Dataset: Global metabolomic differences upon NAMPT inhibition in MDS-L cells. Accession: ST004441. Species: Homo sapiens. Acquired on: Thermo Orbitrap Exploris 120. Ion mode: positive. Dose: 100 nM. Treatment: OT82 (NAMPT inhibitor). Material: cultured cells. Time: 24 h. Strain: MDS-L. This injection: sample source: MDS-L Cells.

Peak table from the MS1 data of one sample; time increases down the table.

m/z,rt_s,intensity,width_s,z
285.894,228,3.7e5,3,-
312.943,228,3.6e5,2,-
286.892,228,3.6e5,1,-
119.957,228,3.4e5,2,-
124.964,228,3.3e5,2,-
758.570,228,3.2e5,5,1
142.959,228,3.2e5,4,-
154.486,228,3.1e5,2,-
309.895,228,2.9e5,2,-
190.489,228,2.8e5,2,-
157.974,228,2.7e5,3,-
481.722,228,2.5e5,2,-
123.049,228,2.5e5,2,-
130.035,228,2.4e5,2,-
421.278,228,2.3e5,1,-
131.055,228,2.3e5,2,-
482.721,228,2.2e5,2,-
412.778,228,2.2e5,1,-
221.994,228,2.1e5,3,-
174.999,228,2.0e5,2,-
407.825,228,1.9e5,1,-
806.570,228,1.4e5,2,-
809.588,228,1.2e5,3,-
94.545,228,5.0e5,4,-
79.018,228,4.6e5,1,-
70.013,228,4.4e5,3,-
104.031,228,4.2e5,2,-
91.028,228,4.1e5,3,-
160.984,228,3.3e5,2,-
196.994,228,3.0e5,6,-
102.533,228,2.9e5,1,-
139.018,228,2.8e5,3,-
120.030,228,2.7e5,1,-
82.022,228,2.7e5,1,-
155.987,228,2.5e5,8,-
327.919,228,2.5e5,1,-
92.522,228,1.8e5,1,-
131.035,228,4.6e5,4,-
371.264,228,3.9e5,1,-
175.492,228,3.8e5,3,-
875.917,228,3.4e5,6,-
174.957,228,3.0e5,2,-
115.016,228,2.9e5,1,-
249.957,228,1.9e5,2,-
131.023,228,4.0e5,3,-
352.291,228,3.9e5,3,-
142.962,228,3.6e5,4,-
131.022,228,3.6e5,3,-
163.491,228,3.2e5,2,-
313.929,228,2.8e5,2,-
203.022,228,2.7e5,2,-
379.251,228,2.5e5,2,-
163.984,228,2.4e5,3,-
150.996,229,3.9e5,18,-
191.001,229,2.3e5,2,-
370.355,229,2.3e5,7,-
84.081,229,2.2e5,9,-
406.748,229,4.0e5,3,-
137.037,229,3.7e5,4,-
119.514,229,3.4e5,4,-
875.716,229,2.9e5,2,-
168.999,229,4.2e5,6,-
182.962,229,3.3e5,8,-
127.972,229,2.6e5,5,-
119.515,229,2.6e5,6,-
808.585,229,2.5e5,2,-
236.957,229,1.8e5,3,-
117.028,229,1.8e5,4,-
161.494,229,1.8e5,1,-
876.518,230,3.8e5,2,-
224.989,230,3.2e5,9,-
876.318,230,2.9e5,5,-
129.524,230,2.2e5,2,-
117.024,230,2.4e5,9,-
704.520,230,1.8e5,2,-
119.029,230,4.8e5,4,-
96.515,230,3.7e5,5,-
129.536,230,2.3e5,4,-
145.170,230,1.7e5,2,-
82.022,230,1.6e5,5,-
114.022,231,2.6e5,7,-
104.031,231,2.1e5,4,-
118.017,231,1.6e5,6,-
181.996,231,3.6e5,7,-
117.026,231,2.2e5,5,-
98.984,231,2.2e5,9,-
173.030,231,4.5e5,9,-
166.991,231,2.7e5,6,-
183.982,231,1.3e5,2,-
83.061,232,3.1e5,9,-
213.946,232,1.8e5,2,-
172.991,232,1.6e5,4,-
119.957,232,1.2e5,1,-
247.468,232,1.4e5,4,-
915.548,232,1.3e5,3,-
121.966,232,2.4e5,4,-
145.986,232,2.0e5,4,-
140.041,232,1.9e5,4,-
132.004,233,2.5e5,8,-
496.340,233,1.9e5,3,-
94.003,233,1.5e5,9,-
150.988,233,1.1e5,3,-
147.031,233,4.5e5,7,-
93.004,233,4.1e5,5,-
101.012,233,2.0e5,3,-
150.014,234,3.1e5,8,-
131.023,234,1.6e5,11,-
114.517,234,2.5e5,7,-
860.600,234,1.8e5,2,-
893.521,234,1.5e5,2,-
103.009,234,1.5e5,8,-
249.957,234,1.0e5,2,-
281.914,234,1.5e5,5,-
160.984,234,1.2e5,2,-
260.895,234,1.0e5,9,-
199.181,234,9.9e4,7,-
165.983,234,4.6e5,12,-
201.976,234,1.7e5,7,-
203.086,234,1.4e5,3,-
102.010,235,3.0e5,6,-
286.906,235,2.0e5,4,-
239.889,235,1.9e5,7,-
354.841,235,1.8e5,4,-
199.029,235,1.4e5,11,-
284.911,235,4.8e5,6,-
266.938,235,1.5e5,5,-
203.081,235,2.3e5,3,-
299.926,235,1.1e5,3,-
109.516,236,1.2e5,4,-
254.915,236,2.6e5,7,-
257.900,236,1.1e5,6,-
101.011,236,1.3e5,9,-
153.959,236,9.5e4,6,-
145.035,237,3.0e5,31,-
181.995,237,2.0e5,2,-
174.957,237,1.8e5,10,-
332.893,237,1.2e5,9,-
270.887,237,1.2e5,9,-
139.018,237,1.2e5,2,-
213.983,237,1.2e5,12,-
170.961,237,1.2e5,4,-
106.086,237,8.6e4,3,-
242.884,237,2.3e5,6,-
113.029,237,1.8e5,6,-
118.029,237,1.7e5,10,-
199.975,237,1.5e5,10,-
117.028,237,1.4e5,2,-
193.504,237,1.1e5,4,-
189.980,238,1.7e5,5,-
174.953,238,4.2e5,13,-
181.996,238,2.2e5,2,-
129.536,238,1.6e5,11,-
104.542,238,1.2e5,3,-
119.536,238,7.8e4,2,-
72.937,238,1.8e5,4,-
127.979,238,1.8e5,18,-
420.788,238,1.4e5,8,-
714.809,238,1.0e5,3,-
119.029,238,4.1e5,3,-
126.987,238,1.6e5,9,-
116.962,238,1.2e5,1,-
300.921,238,9.3e4,1,-
153.998,238,7.6e4,2,-
285.400,239,1.3e5,9,-
143.959,239,2.2e5,3,-
318.887,239,2.1e5,12,-
155.975,239,1.8e5,12,-
67.996,239,1.7e5,4,-
138.980,239,1.6e5,14,-
145.985,239,1.6e5,3,-
197.001,239,1.0e5,3,-
130.978,239,6.7e4,2,-
234.957,239,4.6e5,21,-
113.029,239,2.1e5,3,-
101.012,239,1.7e5,5,-
273.892,239,1.6e5,2,-
149.940,239,1.2e5,8,-
158.972,239,1.2e5,13,-
714.726,239,1.1e5,3,-
131.930,240,2.0e5,13,-
122.964,240,1.4e5,9,-
286.892,240,1.3e5,11,-
102.128,240,1.0e5,5,-
124.978,240,7.8e4,2,-
191.001,240,2.2e5,3,-
303.884,240,1.8e5,6,-
710.078,240,1.1e5,2,-
251.929,240,8.0e4,3,-
98.016,240,3.5e5,6,-
163.991,240,2.9e5,5,-
387.814,240,1.3e5,11,-
68.495,240,1.0e5,2,-
117.530,241,3.7e5,13,-
138.495,241,2.3e5,1,-
169.006,241,1.7e5,9,-
78.500,241,1.5e5,4,-
117.027,241,1.2e5,7,-
196.997,241,1.1e5,13,-
77.500,241,9.7e4,9,-
105.517,241,9.6e4,5,-
